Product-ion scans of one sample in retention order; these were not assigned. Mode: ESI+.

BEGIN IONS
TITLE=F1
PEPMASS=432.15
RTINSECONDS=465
386.118 11
387.306 15
388.279 24
389.176 9
396.102 21
397.095 16
413.236 28
414.166 100
415.126 37
422.478 8
END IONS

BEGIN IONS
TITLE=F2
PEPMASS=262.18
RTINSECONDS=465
146.031 7
202.134 6
216.041 15
217.141 9
218.152 12
219.039 7
220.055 15
234.236 7
244.103 100
245.138 15
END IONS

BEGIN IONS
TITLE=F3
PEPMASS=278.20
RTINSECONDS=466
156.110 7
174.109 100
218.145 3
232.052 3
234.110 4
236.041 22
260.117 24
261.086 4
END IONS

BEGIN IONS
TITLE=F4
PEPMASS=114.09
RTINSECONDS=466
67.884 6
68.959 5
72.892 100
83.957 4
86.000 5
95.958 32
96.917 13
END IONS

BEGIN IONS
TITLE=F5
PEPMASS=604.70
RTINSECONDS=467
542.098 9
551.261 14
559.228 15
560.194 28
561.190 28
568.047 17
568.877 23
586.114 100
587.141 100
588.200 10
END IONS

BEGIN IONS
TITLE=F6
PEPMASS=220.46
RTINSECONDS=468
174.087 8
175.125 8
176.113 10
177.057 8
178.046 9
191.042 7
192.012 18
193.049 7
202.022 100
203.028 66
END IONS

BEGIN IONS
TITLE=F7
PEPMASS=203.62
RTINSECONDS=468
141.977 23
143.073 100
160.037 13
161.064 19
162.083 15
175.145 27
176.072 18
185.060 88
185.966 81
187.050 57
END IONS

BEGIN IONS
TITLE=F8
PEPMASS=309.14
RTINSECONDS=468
246.089 8
248.133 10
249.062 10
262.219 10
263.117 15
265.140 14
273.181 10
290.215 55
291.113 100
292.139 19
END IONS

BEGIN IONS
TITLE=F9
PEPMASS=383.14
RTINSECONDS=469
309.059 6
321.084 6
337.088 15
338.029 7
339.216 20
346.995 14
351.063 6
364.185 7
365.121 100
366.182 12
END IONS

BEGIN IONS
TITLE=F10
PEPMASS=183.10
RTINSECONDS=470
122.990 12
127.105 2
137.059 6
141.015 3
141.881 21
155.106 4
165.012 100
166.166 3
174.119 3
END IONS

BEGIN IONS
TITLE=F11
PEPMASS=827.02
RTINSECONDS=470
519.143 9
729.226 13
781.902 21
783.252 9
790.077 12
791.091 12
805.443 19
808.354 100
809.157 49
810.194 12
END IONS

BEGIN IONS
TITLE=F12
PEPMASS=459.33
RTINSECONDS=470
397.220 8
398.223 8
413.090 12
414.152 11
415.199 23
416.301 9
423.105 16
441.137 100
442.205 50
450.458 11
END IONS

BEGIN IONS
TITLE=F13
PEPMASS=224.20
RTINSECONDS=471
128.080 100
130.068 7
178.057 2
180.062 2
196.115 2
206.013 38
207.011 3
END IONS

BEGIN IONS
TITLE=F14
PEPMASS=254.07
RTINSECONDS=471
87.887 34
101.955 18
129.995 14
148.003 23
162.045 15
179.923 16
208.107 13
235.087 37
236.063 100
237.066 17
END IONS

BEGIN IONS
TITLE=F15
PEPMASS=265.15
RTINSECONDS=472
203.202 4
205.022 6
219.031 11
221.118 21
229.151 4
230.119 5
237.153 4
247.082 100
248.061 9
255.979 5
END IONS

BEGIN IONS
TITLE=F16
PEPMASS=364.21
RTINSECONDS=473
302.131 8
304.149 9
318.216 29
319.169 20
320.237 17
328.115 8
332.167 9
345.228 19
346.171 100
347.161 24
END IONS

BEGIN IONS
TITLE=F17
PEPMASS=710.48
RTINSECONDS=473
516.241 10
648.284 13
657.018 10
664.788 11
666.066 38
674.077 31
675.221 17
678.112 11
692.043 100
693.201 54
END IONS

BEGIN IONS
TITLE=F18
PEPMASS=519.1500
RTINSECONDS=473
457.179 6
472.061 6
474.194 16
475.242 17
483.125 14
484.039 7
500.288 29
501.111 100
502.201 22
509.750 8
END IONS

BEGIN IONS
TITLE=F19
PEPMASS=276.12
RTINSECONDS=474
142.997 12
172.087 10
174.212 14
216.110 5
230.084 8
232.127 8
248.040 6
257.049 10
258.112 100
259.027 8
END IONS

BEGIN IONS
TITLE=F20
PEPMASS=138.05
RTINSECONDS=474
56.027 7
82.065 15
95.094 26
95.981 90
96.967 45
109.891 100
111.062 8
119.844 54
121.126 18
123.033 7
END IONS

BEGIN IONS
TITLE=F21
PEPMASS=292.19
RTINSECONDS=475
99.947 15
119.011 10
147.042 16
174.011 11
175.111 11
246.137 18
248.134 15
264.170 12
274.158 100
275.087 18
END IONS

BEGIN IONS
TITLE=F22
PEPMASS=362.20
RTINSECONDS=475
300.154 15
302.168 6
316.197 15
317.117 12
318.218 54
319.174 11
326.170 8
343.176 14
344.128 100
345.151 44
END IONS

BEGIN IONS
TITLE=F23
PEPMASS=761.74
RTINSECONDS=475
669.143 9
715.137 11
716.158 12
717.218 36
718.213 12
724.980 22
727.390 9
730.438 18
743.135 100
744.112 71
END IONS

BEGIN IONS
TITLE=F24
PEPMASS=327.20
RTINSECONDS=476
132.953 87
177.005 30
221.038 25
239.060 19
265.242 8
281.110 28
283.173 23
291.152 11
309.074 100
310.078 17
END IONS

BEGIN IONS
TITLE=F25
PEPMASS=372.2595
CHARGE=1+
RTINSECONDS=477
326.160 3
327.115 100
328.195 4
336.028 3
337.031 2
353.168 2
354.106 22
355.092 12
END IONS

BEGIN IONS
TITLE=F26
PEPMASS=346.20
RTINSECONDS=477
164.165 9
234.146 10
248.154 43
300.140 22
301.143 8
302.100 28
311.112 10
327.298 8
328.124 100
329.109 53
END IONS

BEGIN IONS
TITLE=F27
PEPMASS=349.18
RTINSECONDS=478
287.149 8
303.080 9
304.166 12
305.190 18
313.113 10
317.183 7
321.195 5
330.192 21
331.181 100
332.101 23
END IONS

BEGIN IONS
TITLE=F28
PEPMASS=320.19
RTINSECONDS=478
220.940 5
246.108 5
258.320 5
260.129 8
274.116 17
276.178 21
284.136 10
292.174 5
302.129 100
303.078 18
END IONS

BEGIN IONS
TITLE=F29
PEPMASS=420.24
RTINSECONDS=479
358.133 6
360.307 5
374.221 10
376.178 12
384.246 10
385.035 5
388.325 3
392.173 4
402.180 100
403.122 20
END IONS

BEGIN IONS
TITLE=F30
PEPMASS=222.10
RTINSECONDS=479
87.916 12
98.116 6
116.074 15
130.005 21
147.948 58
176.109 10
179.966 11
203.067 17
204.025 100
205.023 6
END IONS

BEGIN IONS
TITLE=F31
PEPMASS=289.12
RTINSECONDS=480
228.210 4
243.119 4
244.013 2
245.164 9
253.116 22
261.224 3
270.125 6
271.077 100
272.052 2
289.118 18
END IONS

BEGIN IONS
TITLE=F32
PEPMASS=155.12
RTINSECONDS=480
72.958 100
94.924 48
97.057 18
98.886 20
108.950 26
113.049 17
113.849 22
126.975 23
137.008 90
137.984 11
END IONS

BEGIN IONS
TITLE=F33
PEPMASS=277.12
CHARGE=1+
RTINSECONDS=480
147.126 16
174.057 15
204.245 9
205.164 10
231.073 43
233.142 12
249.186 9
258.123 27
259.142 100
260.139 16
END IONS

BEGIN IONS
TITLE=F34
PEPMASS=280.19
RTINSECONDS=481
174.217 4
220.082 8
221.115 7
234.157 13
236.235 10
244.148 6
248.227 14
252.061 4
262.100 100
263.106 9
END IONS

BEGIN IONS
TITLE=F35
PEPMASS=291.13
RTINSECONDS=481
161.040 31
231.077 8
245.066 13
247.050 23
255.044 11
259.056 10
263.069 8
272.128 18
273.091 100
274.013 14
END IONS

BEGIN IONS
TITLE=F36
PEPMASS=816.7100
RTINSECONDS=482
580.278 9
726.991 12
772.084 15
776.243 9
780.012 19
781.204 12
793.989 9
796.445 12
798.130 100
799.174 21
END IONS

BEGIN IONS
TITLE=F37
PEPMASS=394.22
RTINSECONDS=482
332.220 15
334.207 47
335.298 6
348.119 14
349.329 6
350.220 27
358.048 15
359.103 7
376.129 100
377.043 21
END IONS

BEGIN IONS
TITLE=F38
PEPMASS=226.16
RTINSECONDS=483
144.077 6
149.040 5
152.156 10
166.096 32
180.028 21
182.153 9
191.116 19
198.150 27
208.132 100
209.058 13
END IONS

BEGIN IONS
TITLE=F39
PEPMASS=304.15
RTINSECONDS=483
230.177 9
244.133 10
245.093 5
258.105 71
259.181 11
260.080 15
268.195 7
285.279 21
286.140 100
287.152 14
END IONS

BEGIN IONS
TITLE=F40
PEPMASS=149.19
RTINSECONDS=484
58.949 4
72.980 43
92.874 13
104.920 27
106.881 43
108.062 17
120.996 100
121.901 35
130.944 63
132.999 25
END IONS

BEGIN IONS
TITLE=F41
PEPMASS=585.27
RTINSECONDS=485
523.277 9
523.931 6
541.168 20
549.157 18
550.088 8
566.029 9
566.585 9
567.151 100
568.136 40
575.927 6
END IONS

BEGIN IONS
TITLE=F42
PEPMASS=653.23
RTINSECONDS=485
591.198 10
607.168 9
608.554 11
609.367 20
616.356 6
617.144 16
634.336 15
635.194 100
636.234 18
644.407 9
END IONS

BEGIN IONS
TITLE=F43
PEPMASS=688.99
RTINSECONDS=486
629.432 8
642.032 9
643.269 9
644.303 8
645.241 21
648.593 9
652.758 9
653.435 8
670.136 68
671.047 100
END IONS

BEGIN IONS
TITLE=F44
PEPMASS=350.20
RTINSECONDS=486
286.138 6
288.205 7
290.065 6
304.119 18
305.170 8
306.131 11
314.164 11
318.127 6
332.132 100
333.075 22
END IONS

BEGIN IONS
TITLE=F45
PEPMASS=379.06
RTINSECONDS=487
316.181 2
332.167 3
333.116 6
334.111 7
335.185 7
342.272 3
343.113 6
360.142 38
361.067 100
362.180 6
END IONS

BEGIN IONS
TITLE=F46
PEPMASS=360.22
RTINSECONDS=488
262.083 10
298.148 8
300.133 8
314.242 12
316.179 15
324.211 8
324.927 6
342.139 100
343.135 36
350.825 6
END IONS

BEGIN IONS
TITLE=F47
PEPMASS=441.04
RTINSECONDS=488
196.044 9
379.150 11
394.100 14
395.101 15
396.115 22
397.167 14
405.065 19
422.225 100
423.063 99
424.044 15
END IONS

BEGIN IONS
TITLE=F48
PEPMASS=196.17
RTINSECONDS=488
83.993 100
126.002 4
149.898 7
153.975 14
154.806 8
161.043 6
164.089 4
168.119 8
177.997 92
179.020 16
END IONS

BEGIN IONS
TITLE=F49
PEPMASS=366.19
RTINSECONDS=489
304.234 7
306.176 8
320.151 17
321.072 8
322.206 18
330.125 16
347.175 15
348.172 100
349.121 25
357.362 7
END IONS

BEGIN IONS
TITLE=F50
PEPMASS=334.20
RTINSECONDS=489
176.112 5
260.174 27
274.155 12
288.139 19
290.206 23
298.102 11
302.148 5
306.265 8
316.158 100
317.132 28
END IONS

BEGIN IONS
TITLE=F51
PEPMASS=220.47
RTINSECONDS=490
136.914 18
174.052 28
175.006 13
176.014 12
177.100 10
178.045 24
192.066 20
193.232 14
202.056 100
203.088 79
END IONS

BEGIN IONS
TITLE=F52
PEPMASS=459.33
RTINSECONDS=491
397.220 8
413.055 7
414.094 9
415.146 21
416.322 8
423.065 20
424.171 11
431.167 5
441.179 100
442.192 42
END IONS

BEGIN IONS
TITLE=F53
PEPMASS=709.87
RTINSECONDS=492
656.200 14
663.732 8
665.228 23
666.166 16
673.202 30
674.098 10
682.465 9
691.191 100
692.151 87
700.691 14
END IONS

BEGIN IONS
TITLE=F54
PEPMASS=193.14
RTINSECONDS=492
117.010 39
134.968 10
137.000 15
148.035 8
151.054 31
151.908 8
155.124 18
165.031 27
175.059 100
176.044 9
END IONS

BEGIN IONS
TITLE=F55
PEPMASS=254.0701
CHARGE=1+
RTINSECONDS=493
87.936 21
130.004 20
147.995 100
161.983 43
163.984 10
170.066 19
179.949 10
235.119 11
236.025 34
254.074 42
END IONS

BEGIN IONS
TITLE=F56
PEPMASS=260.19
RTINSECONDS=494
113.947 4
156.084 100
214.098 5
215.038 2
216.128 4
218.129 28
231.986 2
242.118 14
242.997 5
END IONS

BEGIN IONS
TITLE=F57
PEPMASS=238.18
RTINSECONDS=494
175.966 3
178.113 100
192.049 2
220.017 17
END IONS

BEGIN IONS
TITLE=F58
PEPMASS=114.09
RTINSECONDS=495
67.931 5
68.949 4
72.901 100
78.922 12
95.973 20
96.967 5
END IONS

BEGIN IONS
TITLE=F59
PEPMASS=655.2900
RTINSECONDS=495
482.117 6
593.439 8
595.345 22
609.143 6
611.141 16
618.951 12
636.388 7
637.239 100
638.250 15
645.678 12
END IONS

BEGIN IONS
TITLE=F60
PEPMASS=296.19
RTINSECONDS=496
164.096 4
232.200 5
236.198 61
250.178 9
252.075 11
254.129 5
260.308 6
268.150 7
278.145 100
279.126 10
END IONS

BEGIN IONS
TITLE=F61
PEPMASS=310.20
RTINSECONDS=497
245.161 8
250.213 10
257.147 7
263.196 7
264.192 17
266.118 12
274.163 22
277.915 8
292.074 100
293.098 12
END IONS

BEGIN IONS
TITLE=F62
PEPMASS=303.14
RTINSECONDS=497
241.026 24
243.115 8
256.047 8
257.113 14
258.055 17
259.133 21
275.027 9
284.109 34
285.031 100
286.064 27
END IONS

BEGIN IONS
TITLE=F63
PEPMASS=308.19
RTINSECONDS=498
192.052 8
244.225 6
248.170 9
262.094 17
263.137 11
264.164 32
272.136 23
289.246 15
290.096 100
291.193 11
END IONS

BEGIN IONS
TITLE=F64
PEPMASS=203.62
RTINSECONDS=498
126.009 62
157.088 35
159.064 31
160.131 24
160.971 23
161.959 21
175.098 47
176.099 45
185.068 96
185.985 100
END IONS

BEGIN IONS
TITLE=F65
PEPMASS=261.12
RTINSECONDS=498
156.052 100
157.121 13
217.135 3
218.070 45
219.035 8
243.028 3
246.089 11
END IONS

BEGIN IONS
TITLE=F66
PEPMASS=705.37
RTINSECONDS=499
588.285 13
625.018 12
661.265 33
665.126 11
669.156 46
673.139 10
686.950 100
687.568 25
688.200 33
696.262 18
END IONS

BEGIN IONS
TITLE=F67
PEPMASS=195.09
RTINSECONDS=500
89.072 5
135.068 5
137.953 100
138.980 4
148.993 8
153.034 7
167.016 8
176.065 5
177.026 29
178.099 15
END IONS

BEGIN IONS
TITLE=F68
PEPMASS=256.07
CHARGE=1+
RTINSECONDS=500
87.941 21
129.952 27
148.011 100
149.005 27
149.980 56
162.006 45
163.998 35
181.995 20
237.111 32
238.049 62
END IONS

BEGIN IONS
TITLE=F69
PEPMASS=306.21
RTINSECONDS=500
220.125 7
244.099 13
246.059 10
260.237 15
261.123 6
262.176 88
270.139 10
287.250 7
288.145 100
289.134 24
END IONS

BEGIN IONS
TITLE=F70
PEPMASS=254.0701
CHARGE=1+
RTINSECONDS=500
87.968 16
114.041 9
129.978 26
144.010 8
148.056 100
148.981 12
162.004 47
163.972 9
170.030 14
236.056 14
END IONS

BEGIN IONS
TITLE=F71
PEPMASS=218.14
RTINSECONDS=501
116.045 3
156.080 96
168.029 6
172.136 3
174.127 100
176.072 4
185.919 3
190.104 4
200.032 25
201.053 5
END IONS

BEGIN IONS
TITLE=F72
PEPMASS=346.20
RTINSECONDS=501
248.153 32
258.156 8
284.117 9
300.128 18
302.081 20
303.078 7
310.164 11
318.148 9
328.113 100
329.098 41
END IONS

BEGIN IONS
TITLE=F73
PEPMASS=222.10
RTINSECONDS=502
87.907 13
116.017 15
129.957 17
143.962 6
147.995 67
162.022 8
177.050 6
179.981 8
203.118 21
204.021 100
END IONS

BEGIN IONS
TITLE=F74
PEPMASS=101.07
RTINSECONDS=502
59.038 42
59.916 100
72.998 5
82.976 20
END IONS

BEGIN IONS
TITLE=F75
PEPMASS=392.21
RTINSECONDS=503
330.234 11
332.109 4
346.254 100
347.238 10
348.212 26
349.220 4
356.231 7
360.120 4
374.160 75
375.124 15
END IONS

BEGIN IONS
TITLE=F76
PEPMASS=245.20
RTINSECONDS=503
113.956 100
168.069 19
186.027 44
199.099 21
201.105 9
203.232 10
210.218 12
217.074 23
227.121 69
228.087 41
END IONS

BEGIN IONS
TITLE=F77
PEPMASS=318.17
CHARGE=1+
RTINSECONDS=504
216.102 2
256.179 3
258.143 7
272.133 12
273.324 5
274.159 19
282.104 14
290.245 2
300.123 100
301.014 9
END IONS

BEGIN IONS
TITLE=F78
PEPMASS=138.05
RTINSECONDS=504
56.011 5
56.955 5
83.870 3
96.056 100
96.892 27
110.044 56
110.982 29
119.979 66
120.889 26
END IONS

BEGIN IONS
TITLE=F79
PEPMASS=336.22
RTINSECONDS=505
272.242 7
274.185 4
276.159 4
290.262 12
291.175 4
292.137 7
300.212 9
301.079 4
318.128 100
319.046 15
END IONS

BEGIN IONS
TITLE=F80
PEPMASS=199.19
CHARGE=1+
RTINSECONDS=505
95.024 9
100.040 11
121.056 12
125.013 9
153.159 14
157.963 54
163.195 12
171.165 10
181.046 100
182.183 22
END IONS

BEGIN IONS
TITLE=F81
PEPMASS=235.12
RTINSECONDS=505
175.081 4
179.082 21
189.201 7
191.062 8
192.109 4
193.015 7
203.145 4
207.160 8
217.066 100
218.112 8
END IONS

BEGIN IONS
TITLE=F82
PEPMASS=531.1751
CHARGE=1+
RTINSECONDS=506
469.269 9
471.160 8
485.073 8
486.196 9
487.179 14
495.132 18
495.997 8
512.211 36
513.140 100
514.160 29
END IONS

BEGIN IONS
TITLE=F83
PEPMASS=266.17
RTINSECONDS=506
206.108 2
219.084 4
220.034 36
222.185 4
230.135 3
234.239 2
238.132 10
248.060 100
249.105 4
END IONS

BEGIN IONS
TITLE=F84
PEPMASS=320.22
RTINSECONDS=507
246.160 5
258.207 5
260.110 11
262.149 6
274.099 20
276.127 21
284.265 12
292.171 6
302.133 100
303.223 21
END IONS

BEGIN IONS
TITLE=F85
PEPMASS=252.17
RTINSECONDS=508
137.982 7
165.973 27
178.122 3
191.992 4
194.058 100
206.029 5
208.177 3
210.100 3
234.139 76
235.049 8
END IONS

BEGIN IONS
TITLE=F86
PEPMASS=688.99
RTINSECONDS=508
532.696 8
626.027 9
644.210 21
645.255 41
652.410 16
653.292 17
670.143 100
670.731 23
671.353 74
679.353 9
END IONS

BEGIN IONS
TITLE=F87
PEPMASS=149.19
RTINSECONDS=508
58.996 12
92.857 10
106.118 15
107.069 28
108.083 5
113.029 7
121.063 100
122.137 12
130.837 29
END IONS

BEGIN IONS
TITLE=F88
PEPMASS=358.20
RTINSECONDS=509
296.180 11
312.057 15
313.259 10
314.184 18
315.322 7
322.165 13
326.135 8
339.155 9
340.162 100
341.089 42
END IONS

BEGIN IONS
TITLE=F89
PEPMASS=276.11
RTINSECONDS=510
143.098 8
174.096 12
216.124 13
217.157 9
230.105 22
232.067 19
234.080 7
248.208 7
258.132 100
258.991 13
END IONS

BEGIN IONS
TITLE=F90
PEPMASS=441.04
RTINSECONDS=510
342.201 12
394.050 10
395.109 18
396.098 20
397.209 13
404.183 17
405.146 17
422.204 99
423.126 100
424.052 15
END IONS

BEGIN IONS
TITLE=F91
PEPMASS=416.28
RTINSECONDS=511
216.118 3
354.265 2
370.084 6
371.236 100
372.157 6
373.251 2
380.112 3
381.136 3
398.160 34
399.081 16
END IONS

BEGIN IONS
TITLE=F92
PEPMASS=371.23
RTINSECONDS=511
132.974 45
176.978 34
221.053 12
283.244 16
325.103 11
327.156 22
335.063 13
352.162 28
353.096 100
354.121 32
END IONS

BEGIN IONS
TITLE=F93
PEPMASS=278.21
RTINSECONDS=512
164.074 24
174.087 24
190.095 14
232.110 18
234.141 12
236.105 16
246.092 9
260.059 100
261.012 15
278.208 57
END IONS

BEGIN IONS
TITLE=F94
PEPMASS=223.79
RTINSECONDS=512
128.116 37
130.129 14
149.021 9
163.133 13
164.998 7
177.003 11
178.065 12
179.011 8
205.040 99
206.043 100
END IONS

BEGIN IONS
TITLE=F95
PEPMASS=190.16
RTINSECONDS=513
119.939 72
121.022 38
134.085 26
148.056 10
149.068 7
161.966 12
172.015 100
172.970 12
175.045 13
181.124 5
END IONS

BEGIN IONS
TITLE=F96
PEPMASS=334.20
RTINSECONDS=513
220.113 8
260.255 10
274.142 14
288.112 14
289.207 8
290.161 19
302.278 8
306.213 7
316.156 100
317.138 14
END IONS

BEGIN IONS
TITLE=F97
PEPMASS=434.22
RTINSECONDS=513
206.074 10
374.236 7
388.127 15
389.234 11
390.112 22
398.185 16
399.092 9
415.315 9
416.193 100
417.143 45
END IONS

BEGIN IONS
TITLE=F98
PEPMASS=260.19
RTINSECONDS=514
114.088 2
156.082 100
216.014 2
218.015 26
242.097 13
243.113 4
END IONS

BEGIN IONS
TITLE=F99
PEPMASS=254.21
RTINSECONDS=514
88.048 10
101.992 9
129.930 12
147.950 46
161.961 24
166.099 100
180.013 10
208.214 10
236.034 59
237.173 10
END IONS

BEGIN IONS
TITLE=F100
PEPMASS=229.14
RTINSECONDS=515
183.071 81
185.040 6
187.043 5
188.090 13
193.105 6
201.008 11
210.982 100
211.998 4
215.090 3
219.942 5
END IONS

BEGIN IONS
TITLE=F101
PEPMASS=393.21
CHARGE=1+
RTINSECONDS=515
331.137 14
333.284 6
347.128 13
348.165 5
349.149 24
357.232 9
361.255 9
375.147 100
376.135 31
393.205 43
END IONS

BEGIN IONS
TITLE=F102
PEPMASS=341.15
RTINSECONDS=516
100.000 30
278.165 9
295.108 16
296.032 100
297.174 18
305.029 14
309.082 11
322.209 27
323.111 90
324.061 20
END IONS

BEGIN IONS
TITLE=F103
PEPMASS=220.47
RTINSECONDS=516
162.067 52
163.008 14
174.191 21
174.931 17
177.079 20
178.051 23
192.011 15
193.165 15
202.052 100
203.112 87
END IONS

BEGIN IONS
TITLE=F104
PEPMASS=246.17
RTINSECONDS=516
200.023 8
201.107 4
202.048 5
204.126 5
210.980 3
215.084 100
216.026 3
218.053 11
228.075 34
228.992 15
END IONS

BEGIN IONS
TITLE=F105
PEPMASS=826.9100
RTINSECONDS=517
399.796 9
764.318 10
765.045 8
782.329 35
790.249 22
790.905 12
800.151 17
808.162 100
809.118 56
826.898 14
END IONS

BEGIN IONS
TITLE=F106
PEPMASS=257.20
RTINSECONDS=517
83.879 9
113.952 3
144.018 6
156.038 100
198.060 86
210.991 3
213.054 3
229.067 4
239.112 58
240.079 5
END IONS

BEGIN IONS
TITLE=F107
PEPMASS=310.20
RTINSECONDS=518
250.188 54
263.221 5
264.125 19
266.289 14
274.157 12
278.258 5
291.249 8
292.120 100
293.043 16
301.170 8
END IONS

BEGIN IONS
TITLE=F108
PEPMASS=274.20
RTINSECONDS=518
210.997 41
214.125 11
215.101 7
228.104 19
229.105 16
230.078 63
238.288 6
246.078 12
256.114 100
256.998 47
END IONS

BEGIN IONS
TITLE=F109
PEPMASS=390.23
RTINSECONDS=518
326.194 6
328.253 8
330.218 7
344.170 20
345.100 6
346.173 36
354.334 7
358.183 12
372.154 100
373.097 25
END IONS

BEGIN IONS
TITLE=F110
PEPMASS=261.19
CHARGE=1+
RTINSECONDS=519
156.042 100
157.119 96
217.018 2
218.034 33
219.056 49
242.129 2
243.060 16
244.161 3
END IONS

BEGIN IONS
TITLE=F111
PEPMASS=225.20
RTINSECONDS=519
94.953 3
128.054 92
129.029 18
130.067 100
131.019 16
207.148 9
END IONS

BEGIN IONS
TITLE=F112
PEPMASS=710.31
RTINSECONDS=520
452.155 6
648.224 19
666.198 18
674.214 14
675.033 9
689.614 6
691.119 6
692.148 100
693.069 28
700.723 7
END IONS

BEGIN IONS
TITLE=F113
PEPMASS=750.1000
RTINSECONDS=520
527.191 57
688.197 9
705.269 22
706.202 28
713.262 18
714.003 9
729.602 8
731.176 45
732.052 100
733.086 32
END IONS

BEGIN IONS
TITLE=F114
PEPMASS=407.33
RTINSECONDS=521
347.211 11
349.157 19
361.388 24
362.268 11
363.289 16
364.073 10
371.109 14
375.212 10
389.038 100
390.196 34
END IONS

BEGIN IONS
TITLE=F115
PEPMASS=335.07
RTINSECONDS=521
245.077 6
273.049 4
289.098 4
290.068 4
291.115 4
299.029 3
303.133 3
316.087 15
317.047 100
318.078 5
END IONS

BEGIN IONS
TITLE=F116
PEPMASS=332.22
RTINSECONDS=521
176.101 9
190.071 10
270.110 9
272.171 8
286.171 27
288.202 100
296.107 10
304.144 7
314.101 99
315.102 28
END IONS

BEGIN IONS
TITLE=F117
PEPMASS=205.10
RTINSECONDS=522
149.099 4
159.089 100
159.957 3
161.087 6
162.981 7
177.018 5
187.051 30
END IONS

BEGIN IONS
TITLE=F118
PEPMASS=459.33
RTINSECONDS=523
413.047 10
414.223 15
415.142 23
416.049 9
423.002 13
424.255 12
440.335 11
441.205 100
442.148 49
450.498 6
END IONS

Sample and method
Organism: Ircinia campana
Mass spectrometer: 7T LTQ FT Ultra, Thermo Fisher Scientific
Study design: Dissolved organic matter in reef seawater was profiled to test how sponge metabolism changes its composition. Seawater entering (inhalant) and exiting (exhalent) two Caribbean sponge species was compared with off reef seawater.
Sample: treatment: exhalent seawater; method: reverse phase LC, positive ESI, FT-ICR; setting: near-shore hard bottom reef; material: seawater dissolved organic matter extract
Title: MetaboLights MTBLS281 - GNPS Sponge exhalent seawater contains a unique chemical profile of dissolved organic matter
